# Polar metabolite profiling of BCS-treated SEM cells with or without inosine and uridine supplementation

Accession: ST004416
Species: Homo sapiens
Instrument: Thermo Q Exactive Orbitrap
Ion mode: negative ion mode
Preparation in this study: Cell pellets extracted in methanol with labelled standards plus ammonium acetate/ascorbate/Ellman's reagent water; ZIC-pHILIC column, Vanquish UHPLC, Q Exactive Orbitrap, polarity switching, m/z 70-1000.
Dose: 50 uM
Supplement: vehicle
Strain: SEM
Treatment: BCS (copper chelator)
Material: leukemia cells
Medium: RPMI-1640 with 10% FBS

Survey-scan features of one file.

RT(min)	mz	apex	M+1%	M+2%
9.39	191.013	8.0e5	-	-
9.39	147.023	3.2e5	-	-
9.39	89.013	3.0e5	-	-
9.39	618.035	2.6e5	-	-
9.39	440.073	2.6e5	-	-
9.39	487.020	2.0e5	-	-
9.39	439.013	1.5e5	-	-
9.39	129.031	1.4e5	-	-
9.39	504.067	1.4e5	-	-
9.39	517.211	1.3e5	-	-
9.39	209.111	1.3e5	-	-
9.39	535.222	1.2e5	-	-
9.39	86.987	1.1e5	-	-
9.39	227.202	1.1e5	-	-
9.39	409.264	1.1e5	-	-
9.39	421.040	1.0e5	-	-
9.41	423.058	1.0e6	-	-
9.41	278.947	8.5e5	24	-
9.41	441.069	8.3e5	-	-
9.41	599.020	5.6e5	35	-
9.41	209.020	5.0e5	-	-
9.41	128.983	2.2e5	-	-
9.41	505.031	2.2e5	-	-
9.41	442.053	1.9e5	-	-
9.41	87.030	1.6e5	-	-
9.41	336.327	1.1e5	-	-
9.43	152.982	8.6e5	-	-
9.43	393.037	7.2e5	-	-
9.43	129.016	5.7e5	-	-
9.43	152.990	5.4e5	-	-
9.43	502.980	4.4e5	-	-
9.43	615.016	2.7e5	-	-
9.43	146.985	2.4e5	-	-
9.43	247.031	2.0e5	-	-
9.43	251.018	2.0e5	-	-
9.43	439.052	1.8e5	-	-
9.43	364.057	1.8e5	-	-
9.43	177.041	1.6e5	-	-
9.43	82.030	1.2e5	-	-
9.43	345.027	1.2e5	-	-
